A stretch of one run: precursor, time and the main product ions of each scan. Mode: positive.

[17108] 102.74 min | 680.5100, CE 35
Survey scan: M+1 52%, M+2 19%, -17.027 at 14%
{"ions": [[301.0263, 11], [387.3318, 51], [389.7705, 19], [424.7170, 11], [445.4600, 18], [491.3892, 26], [590.0091, 12], [597.5750, 12], [612.9992, 16], [621.6604, 13], [627.3260, 23], [631.4356, 64], [633.9827, 33], [635.6865, 15], [645.5657, 100], [649.1284, 24], [662.6468, 43], [663.2482, 17]]}

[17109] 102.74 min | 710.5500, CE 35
{"ions": [[351.3097, 10], [367.2696, 10], [505.4451, 9], [511.5079, 11], [521.4076, 9], [529.4751, 100], [543.5667, 9], [611.4722, 27], [628.4843, 12], [629.5150, 43], [642.6472, 13], [643.5127, 34], [646.6556, 13], [647.4239, 18], [660.4385, 32], [661.4731, 30], [664.3325, 15], [692.7379, 11]]}

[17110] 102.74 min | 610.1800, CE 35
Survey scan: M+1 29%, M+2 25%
{"ions": [[221.1822, 3], [267.0321, 13], [281.0572, 7], [355.0738, 100], [370.9417, 6], [415.0363, 3], [577.0911, 5], [591.5821, 7], [592.4218, 3]]}

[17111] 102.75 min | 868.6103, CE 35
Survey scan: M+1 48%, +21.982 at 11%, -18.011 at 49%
{"ions": [[287.1723, 39], [367.2041, 31], [505.5803, 76], [589.0801, 34], [604.5666, 35], [643.6536, 90], [676.5075, 43], [683.4705, 100], [693.1923, 32], [697.3666, 61], [715.3495, 59], [737.6816, 43], [783.7354, 70], [801.4883, 96], [815.4876, 74], [833.6186, 36], [849.6971, 37], [850.6689, 54]]}

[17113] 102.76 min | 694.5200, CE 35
{"ions": [[351.3294, 14], [491.4105, 9], [505.4557, 15], [545.4549, 55], [546.5524, 14], [547.4589, 10], [607.4424, 6], [609.6181, 17], [626.7344, 33], [627.5244, 94], [641.6667, 7], [644.4794, 19], [645.4270, 98], [659.5333, 29], [662.7721, 12], [663.3979, 100], [675.5580, 7], [676.5275, 8]]}

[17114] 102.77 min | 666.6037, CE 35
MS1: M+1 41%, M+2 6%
{"ions": [[309.0350, 18], [328.3949, 26], [358.3845, 18], [368.3604, 15], [381.2059, 17], [433.2974, 15], [447.3433, 19], [552.7050, 16], [565.2570, 18], [582.0344, 15], [603.2407, 25], [617.3727, 71], [630.7828, 17], [633.6166, 17], [634.5014, 15], [635.2381, 26], [647.5745, 80], [648.5236, 100]]}

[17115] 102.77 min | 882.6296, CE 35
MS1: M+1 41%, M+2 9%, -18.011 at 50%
{"ions": [[383.3219, 40], [423.4185, 39], [505.2792, 43], [521.6455, 91], [522.5175, 36], [537.4458, 35], [615.4892, 34], [643.2230, 30], [661.0474, 35], [689.6860, 32], [697.4428, 70], [715.1113, 37], [715.8112, 47], [797.2202, 41], [815.1422, 55], [846.7258, 42], [864.4474, 100], [865.8007, 35]]}

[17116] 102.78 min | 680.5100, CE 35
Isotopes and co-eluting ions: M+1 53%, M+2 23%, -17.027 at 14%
{"ions": [[371.3057, 19], [387.3942, 16], [417.2146, 11], [423.2385, 12], [424.4236, 26], [477.4352, 16], [505.6113, 11], [545.2601, 12], [547.4374, 10], [583.4337, 10], [627.4804, 34], [631.2474, 30], [636.5788, 15], [644.4279, 47], [645.6221, 56], [649.4072, 27], [662.6563, 43], [663.4589, 100]]}

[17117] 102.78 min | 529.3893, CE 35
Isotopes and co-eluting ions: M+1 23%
{"ions": [[200.9994, 6], [305.1597, 5], [307.3517, 7], [311.2488, 6], [313.2626, 7], [337.2416, 6], [349.2904, 6], [391.4410, 6], [405.2905, 6], [419.4640, 41], [431.4916, 7], [437.5234, 100], [445.4610, 9], [455.4617, 40], [473.5368, 39], [485.5713, 7], [493.3846, 20], [511.4869, 93]]}

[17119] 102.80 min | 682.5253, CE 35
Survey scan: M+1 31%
{"ions": [[317.2936, 45], [369.2544, 29], [373.3806, 43], [389.4034, 22], [489.5184, 46], [523.6514, 20], [529.5162, 38], [571.5265, 36], [584.1552, 19], [585.5755, 100], [611.3403, 43], [629.4958, 82], [633.2925, 26], [646.7055, 30], [647.6452, 20], [651.3917, 28], [654.3679, 20], [664.3161, 70]]}

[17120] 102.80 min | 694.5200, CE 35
{"ions": [[277.2903, 4], [351.2408, 4], [369.2844, 4], [491.3880, 9], [505.3854, 16], [545.4576, 55], [546.4067, 11], [547.4067, 9], [609.4827, 10], [627.3517, 84], [641.3537, 6], [644.7720, 15], [645.5368, 54], [659.5483, 21], [662.6133, 8], [663.3268, 100], [676.5478, 7], [677.5903, 6]]}

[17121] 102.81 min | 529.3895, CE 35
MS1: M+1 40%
{"ions": [[199.1165, 5], [225.2477, 4], [339.2847, 6], [353.3892, 9], [417.4899, 7], [419.3743, 35], [431.4880, 10], [437.4149, 91], [445.5138, 4], [455.4235, 35], [459.6696, 4], [473.4143, 32], [475.4183, 8], [480.2098, 5], [485.5261, 5], [493.5231, 13], [511.4975, 100], [512.6027, 4]]}

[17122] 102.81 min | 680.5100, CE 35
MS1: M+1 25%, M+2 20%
{"ions": [[342.7363, 12], [368.4297, 24], [369.3672, 12], [373.4143, 16], [387.2300, 15], [403.3152, 12], [491.1318, 14], [531.6877, 18], [573.1424, 12], [585.9048, 14], [616.3709, 17], [617.6036, 27], [627.6929, 55], [631.6117, 21], [645.5146, 67], [649.5474, 13], [662.0605, 15], [663.2115, 100]]}

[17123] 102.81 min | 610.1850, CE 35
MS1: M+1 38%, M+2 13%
{"ions": [[221.2405, 2], [267.2643, 21], [281.0424, 24], [283.0742, 4], [327.2087, 3], [355.1154, 100], [375.1797, 3], [394.2661, 7], [415.4540, 4], [426.2389, 2], [521.2095, 4], [535.1165, 3], [561.5937, 3], [576.6090, 2], [578.3968, 4], [591.3599, 3], [592.2391, 4]]}

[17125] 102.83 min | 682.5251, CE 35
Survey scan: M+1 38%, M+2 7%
{"ions": [[331.3796, 20], [333.4002, 32], [334.3408, 19], [369.3900, 37], [374.1803, 37], [400.4500, 20], [423.7454, 22], [529.5099, 28], [571.8432, 21], [585.4739, 100], [587.4243, 21], [611.4120, 23], [613.2353, 23], [615.4321, 20], [629.8101, 74], [647.3204, 55], [653.8467, 50], [665.0462, 26]]}

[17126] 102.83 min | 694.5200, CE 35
{"ions": [[351.3496, 9], [369.3063, 11], [491.3348, 12], [505.4225, 11], [527.3426, 3], [529.4747, 3], [545.4774, 45], [546.4420, 4], [607.3170, 4], [609.5333, 4], [626.3211, 5], [627.3781, 60], [644.8391, 23], [645.4704, 45], [659.4036, 22], [663.2781, 100], [676.3615, 8], [677.5246, 4]]}

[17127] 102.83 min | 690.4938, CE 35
{"ions": [[335.3901, 2], [337.2423, 4], [504.4963, 2], [543.4636, 5], [623.5565, 10], [641.4466, 100], [645.2470, 2], [646.6204, 3], [659.4058, 5], [671.5662, 3]]}

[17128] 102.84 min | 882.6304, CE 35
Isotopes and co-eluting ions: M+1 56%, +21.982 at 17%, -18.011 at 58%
{"ions": [[423.1494, 54], [443.2428, 20], [503.3218, 29], [505.4516, 33], [521.3167, 100], [560.5700, 19], [561.3959, 33], [643.5161, 19], [675.5954, 25], [683.2060, 21], [697.1973, 30], [715.5568, 47], [783.5988, 21], [797.7035, 33], [814.9227, 34], [815.7975, 33], [851.4047, 22], [864.5607, 49]]}

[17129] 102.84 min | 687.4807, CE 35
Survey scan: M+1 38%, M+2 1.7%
{"ions": [[319.2994, 11], [335.2524, 100], [336.2330, 13], [353.4217, 22], [375.3347, 14], [391.3489, 97], [392.3959, 22], [409.3359, 17], [567.2653, 17], [573.4600, 36], [574.4653, 10], [587.4607, 74], [588.5604, 23], [603.4148, 12], [639.4034, 10], [669.7048, 15], [670.6231, 11], [671.3231, 9]]}

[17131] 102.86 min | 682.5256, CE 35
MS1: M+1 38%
{"ions": [[317.3134, 44], [332.7576, 28], [369.2946, 25], [373.4256, 64], [389.3290, 81], [489.5779, 33], [569.4581, 34], [585.6104, 100], [612.4603, 23], [615.3774, 23], [629.5873, 27], [632.8483, 25], [633.6984, 51], [638.8007, 22], [647.1050, 54], [650.4586, 31], [664.3944, 32], [665.3906, 39]]}

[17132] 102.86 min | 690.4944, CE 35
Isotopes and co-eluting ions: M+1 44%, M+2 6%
{"ions": [[337.3775, 3], [351.4037, 3], [365.2822, 2], [623.4618, 5], [641.4838, 100], [659.1935, 8], [672.1506, 3]]}

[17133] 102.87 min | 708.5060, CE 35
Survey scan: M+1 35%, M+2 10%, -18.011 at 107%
{"ions": [[351.2491, 7], [365.2267, 11], [491.5731, 7], [501.7059, 5], [505.2574, 23], [541.4922, 5], [543.3839, 4], [545.4679, 21], [559.3674, 17], [600.9939, 8], [608.8747, 5], [627.6033, 27], [641.4532, 33], [645.3063, 22], [659.4791, 100], [663.3576, 40], [676.6699, 6], [677.4067, 18]]}

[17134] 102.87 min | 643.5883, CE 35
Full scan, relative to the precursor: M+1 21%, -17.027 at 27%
{"ions": [[275.2415, 5], [277.3218, 6], [351.4290, 5], [413.1209, 5], [446.0420, 11], [453.3516, 8], [471.4397, 28], [473.4370, 6], [508.3403, 8], [529.5291, 11], [531.5231, 7], [551.8476, 8], [569.7428, 6], [576.2775, 11], [594.4332, 16], [607.2514, 13], [624.8792, 11], [625.5667, 100]]}

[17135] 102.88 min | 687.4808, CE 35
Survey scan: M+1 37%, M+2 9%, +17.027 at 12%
{"ions": [[319.2094, 15], [335.2961, 95], [336.3267, 34], [353.3722, 24], [375.4104, 20], [391.2806, 100], [392.3307, 26], [409.4140, 26], [567.2365, 11], [573.4810, 26], [574.3181, 17], [587.5748, 35], [588.6049, 30], [620.6998, 9], [639.5761, 11], [669.6447, 26], [670.4364, 31], [671.3184, 20]]}

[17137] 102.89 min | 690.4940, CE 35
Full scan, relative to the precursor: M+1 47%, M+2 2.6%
{"ions": [[393.3633, 2], [541.3143, 2], [543.4124, 6], [623.0163, 3], [623.6429, 6], [641.5137, 100], [659.2616, 5]]}

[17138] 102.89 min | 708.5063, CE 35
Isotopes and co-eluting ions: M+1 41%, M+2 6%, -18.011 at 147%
{"ions": [[277.1683, 6], [293.2418, 7], [367.4298, 10], [369.4438, 5], [505.3692, 11], [535.3942, 7], [543.3572, 7], [545.4137, 14], [559.4415, 14], [623.3659, 6], [627.5173, 13], [641.4592, 49], [645.3397, 26], [659.3657, 100], [662.2123, 5], [663.2585, 29], [676.5944, 6], [677.4420, 24]]}

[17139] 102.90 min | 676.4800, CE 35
{"ions": [[225.0251, 13], [257.1210, 25], [319.2411, 13], [533.2802, 17], [548.2885, 15], [573.7046, 12], [587.4991, 13], [590.2487, 13], [599.4253, 13], [607.8011, 12], [618.4993, 24], [623.2436, 21], [625.9538, 15], [627.4666, 23], [641.3581, 28], [657.5098, 40], [658.4559, 100], [659.2576, 40]]}

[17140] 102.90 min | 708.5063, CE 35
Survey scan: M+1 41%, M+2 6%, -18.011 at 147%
{"ions": [[367.1954, 6], [471.5194, 30], [489.4211, 22], [529.3808, 45], [547.3496, 8], [561.5240, 10], [611.6428, 19], [625.6354, 13], [628.4997, 8], [629.4691, 17], [642.5786, 17], [643.4868, 100], [647.3553, 7], [660.4922, 27], [661.5283, 34], [664.3033, 12], [691.4738, 6], [692.4930, 21]]}

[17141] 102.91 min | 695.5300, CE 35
{"ions": [[258.2316, 6], [352.2682, 6], [492.4988, 7], [505.3675, 17], [506.5094, 33], [533.3144, 20], [545.4457, 14], [546.3898, 25], [564.1664, 6], [610.6304, 6], [627.5593, 40], [628.5392, 70], [645.7949, 23], [646.5329, 35], [660.6563, 15], [663.7213, 42], [664.4050, 100], [677.4379, 20]]}

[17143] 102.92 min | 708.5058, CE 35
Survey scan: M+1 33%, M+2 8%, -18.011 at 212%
{"ions": [[293.2254, 8], [349.2746, 8], [351.4232, 9], [365.3367, 10], [453.4892, 7], [505.4363, 30], [541.3244, 8], [545.3371, 7], [559.2491, 6], [577.6148, 8], [626.7772, 6], [627.5692, 19], [641.5509, 55], [645.5293, 16], [659.4327, 100], [663.3405, 39], [677.2886, 26], [690.8665, 8]]}

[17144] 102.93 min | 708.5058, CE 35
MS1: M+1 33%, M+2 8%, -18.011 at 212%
{"ions": [[383.2964, 7], [471.4666, 19], [489.5400, 17], [493.3585, 4], [529.5218, 39], [547.3031, 8], [561.3873, 7], [611.5837, 15], [625.6392, 4], [628.6078, 9], [629.5455, 13], [643.4341, 100], [660.3693, 18], [661.3740, 29], [665.5729, 5], [675.7874, 6], [678.6683, 5], [692.5214, 9]]}

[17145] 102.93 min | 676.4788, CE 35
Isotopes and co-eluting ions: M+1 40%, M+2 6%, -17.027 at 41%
{"ions": [[325.2716, 13], [328.3666, 25], [344.8901, 16], [417.2515, 14], [451.0095, 16], [488.2523, 15], [492.0421, 30], [504.5880, 25], [543.4636, 17], [550.4741, 19], [609.5668, 37], [623.0172, 20], [627.6223, 21], [632.6652, 22], [641.4688, 96], [645.5275, 23], [657.4288, 30], [658.5125, 100]]}

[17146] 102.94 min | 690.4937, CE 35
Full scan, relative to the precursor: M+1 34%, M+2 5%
{"ions": [[543.3422, 3], [544.3726, 4], [623.6853, 2], [624.5937, 7], [641.4678, 39], [642.5394, 100], [659.1083, 4], [660.4979, 5], [673.3808, 4]]}

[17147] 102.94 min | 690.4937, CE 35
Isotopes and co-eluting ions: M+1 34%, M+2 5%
{"ions": [[365.1247, 3], [409.5023, 4], [422.1848, 5], [434.3770, 3], [524.6833, 3], [531.2796, 11], [543.3361, 9], [544.2206, 3], [545.4518, 34], [564.8805, 3], [607.6831, 11], [618.5599, 4], [625.4297, 30], [641.5356, 7], [643.2964, 100], [643.9324, 3], [661.2877, 6], [674.5786, 7]]}

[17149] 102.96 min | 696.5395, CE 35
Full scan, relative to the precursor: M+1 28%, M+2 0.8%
{"ions": [[489.4329, 8], [506.3806, 10], [511.4534, 5], [515.4585, 6], [517.5420, 5], [529.5386, 100], [546.4528, 7], [547.4771, 8], [610.6233, 4], [611.4941, 33], [628.5368, 19], [629.5552, 46], [643.4951, 17], [646.4490, 16], [647.4776, 16], [664.3813, 14], [665.3809, 10], [678.3379, 5]]}

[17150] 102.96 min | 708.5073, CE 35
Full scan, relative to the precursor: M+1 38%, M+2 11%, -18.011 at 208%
{"ions": [[383.1888, 5], [471.4839, 36], [489.3944, 23], [506.4490, 8], [529.4536, 24], [547.5218, 6], [561.4846, 10], [611.4470, 10], [625.5101, 15], [628.6673, 11], [629.5313, 17], [642.8964, 32], [643.6440, 100], [647.4610, 8], [660.4953, 17], [661.4910, 35], [664.5344, 8], [692.4456, 16]]}

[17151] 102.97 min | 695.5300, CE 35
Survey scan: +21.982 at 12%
{"ions": [[351.3497, 17], [505.3969, 57], [506.3766, 47], [523.3012, 8], [527.5799, 7], [545.4919, 39], [546.4842, 19], [607.4640, 8], [609.4507, 11], [610.4410, 12], [627.4340, 90], [628.5216, 92], [631.5941, 7], [645.4748, 78], [646.5155, 51], [663.2902, 65], [664.3972, 100], [677.5684, 20]]}

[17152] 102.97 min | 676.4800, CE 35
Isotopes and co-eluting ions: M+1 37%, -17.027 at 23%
{"ions": [[192.9535, 25], [199.1114, 37], [342.8293, 25], [349.3655, 66], [448.2593, 29], [559.1404, 22], [573.4686, 30], [581.8548, 26], [591.4528, 32], [606.8849, 24], [609.2944, 36], [615.5104, 58], [623.4955, 40], [626.8034, 29], [627.4616, 22], [641.4844, 100], [644.5214, 23], [659.4874, 71]]}

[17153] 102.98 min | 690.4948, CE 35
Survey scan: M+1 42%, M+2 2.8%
{"ions": [[543.1309, 4], [544.3884, 6], [624.4658, 5], [641.5516, 55], [642.4967, 100], [659.2212, 7], [660.2675, 6], [673.8207, 4]]}

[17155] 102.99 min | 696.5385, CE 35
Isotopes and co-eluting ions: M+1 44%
{"ions": [[471.4324, 11], [489.4650, 19], [511.5172, 15], [515.4454, 6], [529.3946, 100], [531.4788, 6], [547.4892, 9], [610.8134, 6], [611.5794, 36], [628.6957, 14], [629.5934, 49], [643.5588, 19], [646.4222, 14], [647.5082, 18], [661.5570, 8], [664.5807, 13], [665.4542, 8], [678.2491, 9]]}

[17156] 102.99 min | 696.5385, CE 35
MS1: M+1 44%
{"ions": [[351.2357, 13], [379.3853, 13], [387.2232, 19], [471.4568, 12], [489.5660, 22], [506.6512, 17], [516.5485, 21], [525.2873, 13], [529.4582, 53], [530.4969, 100], [612.5160, 69], [629.6257, 36], [630.4763, 50], [644.5576, 56], [647.2084, 20], [648.3704, 17], [661.8239, 13], [679.4747, 26]]}

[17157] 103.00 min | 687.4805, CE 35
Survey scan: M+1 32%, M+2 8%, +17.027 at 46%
{"ions": [[335.3404, 87], [336.2697, 39], [353.3307, 20], [354.3452, 18], [373.2572, 11], [374.7875, 12], [391.2999, 100], [392.3716, 25], [409.2015, 26], [527.7151, 14], [545.5061, 26], [573.5878, 15], [574.5482, 13], [587.5457, 22], [637.2489, 18], [656.2647, 11], [669.0107, 41], [669.8408, 37]]}

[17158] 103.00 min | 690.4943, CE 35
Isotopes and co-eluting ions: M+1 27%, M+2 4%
{"ions": [[336.2498, 3], [543.8590, 4], [544.5461, 4], [607.3580, 3], [624.5835, 3], [641.4688, 40], [642.4763, 100], [653.4220, 2], [660.3945, 7]]}

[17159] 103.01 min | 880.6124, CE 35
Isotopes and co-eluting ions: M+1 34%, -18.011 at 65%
{"ions": [[293.2444, 100], [503.5994, 22], [505.3409, 19], [521.2075, 51], [521.8181, 13], [537.3320, 39], [597.4702, 17], [643.4313, 17], [651.3615, 18], [659.7595, 16], [697.6746, 12], [699.5143, 20], [713.5411, 33], [731.6037, 41], [795.4532, 28], [799.4852, 35], [813.5804, 83], [849.2456, 13]]}

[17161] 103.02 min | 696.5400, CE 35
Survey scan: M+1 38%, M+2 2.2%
{"ions": [[489.4095, 17], [505.5024, 9], [506.4271, 10], [511.4696, 7], [529.4780, 100], [546.4368, 11], [547.5569, 11], [610.9014, 7], [611.6185, 36], [628.6677, 29], [629.5975, 60], [643.5272, 15], [646.3893, 18], [647.4358, 26], [661.3795, 7], [664.2755, 17], [665.4090, 19], [678.4280, 10]]}

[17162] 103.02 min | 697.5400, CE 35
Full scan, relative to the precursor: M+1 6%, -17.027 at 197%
{"ions": [[385.2908, 12], [490.5005, 7], [511.5904, 8], [525.1260, 12], [529.4427, 38], [530.5381, 100], [547.4041, 9], [548.4630, 9], [611.6080, 17], [612.5898, 42], [629.8759, 51], [630.6620, 43], [644.6286, 18], [647.4039, 16], [648.4363, 16], [651.5976, 8], [665.9617, 11], [679.5229, 26]]}

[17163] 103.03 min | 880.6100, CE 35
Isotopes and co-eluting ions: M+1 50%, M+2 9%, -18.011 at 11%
{"ions": [[293.3092, 35], [505.3071, 30], [521.4768, 83], [643.6799, 32], [675.3242, 16], [677.4262, 18], [691.5400, 40], [697.6241, 20], [713.4819, 100], [715.4244, 20], [731.5779, 82], [777.5885, 19], [781.4595, 16], [794.8088, 23], [795.6058, 49], [813.6245, 79], [831.5583, 61], [863.7436, 18]]}

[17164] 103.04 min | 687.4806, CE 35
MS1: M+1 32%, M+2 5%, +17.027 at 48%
{"ions": [[335.3608, 100], [337.2430, 15], [353.4268, 36], [375.2406, 17], [391.3345, 57], [392.3116, 18], [393.2133, 13], [409.2174, 31], [477.0880, 12], [501.3812, 13], [572.2676, 15], [573.4200, 14], [587.2916, 25], [589.2061, 20], [600.4013, 14], [624.3033, 11], [668.2120, 13], [669.3062, 75]]}

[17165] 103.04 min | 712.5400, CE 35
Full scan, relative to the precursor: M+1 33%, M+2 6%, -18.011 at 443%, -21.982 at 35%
{"ions": [[277.0370, 15], [363.3936, 25], [367.2748, 19], [382.3386, 23], [507.2513, 17], [529.7015, 25], [537.5656, 40], [545.7623, 16], [562.5903, 18], [563.5796, 34], [627.7087, 30], [644.5276, 48], [645.5364, 100], [662.7602, 40], [663.4113, 57], [667.4429, 38], [693.4545, 24], [694.9471, 51]]}

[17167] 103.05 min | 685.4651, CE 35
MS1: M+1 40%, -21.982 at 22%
{"ions": [[317.2576, 65], [333.3170, 20], [335.2835, 100], [373.2717, 92], [389.3476, 22], [391.3732, 90], [407.4956, 22], [513.4425, 28], [545.5574, 66], [546.5908, 33], [557.5043, 28], [559.5078, 53], [571.3692, 54], [575.3896, 19], [585.5690, 68], [617.7589, 20], [666.8676, 31], [667.5740, 78]]}

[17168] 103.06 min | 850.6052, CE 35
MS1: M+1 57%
{"ions": [[292.9407, 19], [367.1904, 21], [409.2506, 19], [411.3645, 18], [507.4563, 67], [510.4205, 18], [546.7679, 19], [643.4385, 31], [659.3106, 21], [677.3359, 100], [683.6511, 20], [728.1601, 24], [765.3564, 19], [783.5767, 98], [797.7442, 23], [801.5583, 53], [814.5523, 26], [833.4504, 26]]}

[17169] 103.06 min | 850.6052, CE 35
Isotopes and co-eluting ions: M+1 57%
{"ions": [[491.4131, 61], [503.8455, 32], [505.0884, 25], [525.4034, 28], [543.6005, 35], [645.5660, 32], [659.7152, 23], [661.5276, 32], [663.3682, 25], [673.1933, 27], [678.5930, 29], [681.5983, 58], [717.6733, 23], [784.8411, 100], [785.7407, 67], [799.4633, 38], [803.0869, 23], [834.7603, 26]]}

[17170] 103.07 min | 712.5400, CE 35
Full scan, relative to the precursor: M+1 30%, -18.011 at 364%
{"ions": [[383.2890, 13], [472.5369, 12], [529.5692, 16], [530.4727, 12], [531.5043, 14], [544.1727, 13], [545.4395, 13], [563.5327, 13], [612.6357, 12], [627.4938, 41], [631.5703, 15], [644.4297, 91], [645.5305, 100], [662.5942, 18], [663.4444, 39], [681.4985, 12], [693.4498, 25], [694.6019, 25]]}

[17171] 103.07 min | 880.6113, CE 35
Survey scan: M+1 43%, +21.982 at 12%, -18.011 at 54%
{"ions": [[293.2180, 27], [421.4232, 17], [505.3751, 25], [521.4242, 69], [537.5018, 20], [561.3428, 14], [641.6335, 15], [659.5151, 19], [675.6265, 23], [713.6172, 66], [715.5294, 15], [731.7451, 34], [745.4754, 16], [781.7647, 14], [795.5104, 45], [799.2325, 25], [813.4822, 100], [831.3660, 72]]}

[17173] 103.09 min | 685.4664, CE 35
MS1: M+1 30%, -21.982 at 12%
{"ions": [[317.3074, 38], [333.1806, 33], [335.2836, 51], [351.2267, 12], [373.2705, 66], [391.2582, 100], [491.5667, 11], [513.6573, 19], [514.4119, 11], [527.4306, 15], [545.5121, 36], [557.3679, 14], [559.5157, 25], [571.5971, 30], [585.5067, 33], [635.4880, 26], [666.6932, 14], [667.5491, 85]]}

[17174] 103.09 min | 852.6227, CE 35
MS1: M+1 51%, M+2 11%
{"ions": [[369.3846, 37], [419.4432, 28], [502.4144, 28], [543.6096, 52], [545.2630, 25], [559.5745, 31], [582.2898, 22], [671.7607, 24], [677.5376, 29], [679.6625, 51], [681.3034, 60], [703.0637, 26], [717.5180, 27], [736.0483, 23], [767.9712, 38], [785.5851, 100], [803.4960, 25], [833.8662, 31]]}

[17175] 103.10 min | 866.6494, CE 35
{"ions": [[383.2913, 8], [505.4288, 54], [521.4479, 14], [545.3104, 18], [627.8317, 10], [675.7150, 17], [677.2273, 13], [683.5931, 8], [693.5530, 7], [699.5811, 18], [713.7761, 12], [717.4224, 39], [781.4046, 33], [795.5662, 8], [798.7950, 8], [799.5611, 100], [813.7141, 11], [817.4653, 9]]}

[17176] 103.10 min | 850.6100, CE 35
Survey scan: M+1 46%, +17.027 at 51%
{"ions": [[293.3502, 7], [491.5318, 20], [507.2834, 46], [625.4621, 8], [643.4690, 20], [659.6426, 9], [677.5618, 38], [679.4622, 10], [701.3782, 8], [719.5352, 15], [757.8924, 8], [782.5040, 10], [783.6444, 100], [801.3431, 29], [814.7203, 8], [815.5413, 10], [832.4225, 12], [833.3539, 15]]}

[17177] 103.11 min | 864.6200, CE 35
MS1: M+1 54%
{"ions": [[423.1827, 26], [503.2603, 31], [551.5153, 35], [643.7221, 24], [679.4636, 25], [691.5787, 22], [693.7209, 22], [697.8625, 27], [701.4503, 29], [715.5303, 49], [736.9767, 24], [743.2715, 54], [779.5648, 37], [797.3790, 100], [814.3333, 31], [829.3672, 38], [846.4520, 72], [847.3845, 25]]}

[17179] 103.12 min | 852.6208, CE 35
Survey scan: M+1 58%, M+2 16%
{"ions": [[369.3316, 26], [491.3810, 35], [493.5324, 27], [508.4294, 24], [527.6516, 34], [537.0720, 26], [545.5910, 43], [557.3304, 31], [559.3024, 37], [656.4980, 25], [680.5517, 65], [681.6135, 75], [685.3816, 34], [784.3829, 33], [785.5046, 100], [801.9826, 46], [803.9468, 25], [834.2410, 30]]}

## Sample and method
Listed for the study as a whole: food metagenome, blank sample
Mass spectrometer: LTQ-FT (Thermo Fisher Scientific)
Run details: organism: food metagenome; food: Tofu
Study: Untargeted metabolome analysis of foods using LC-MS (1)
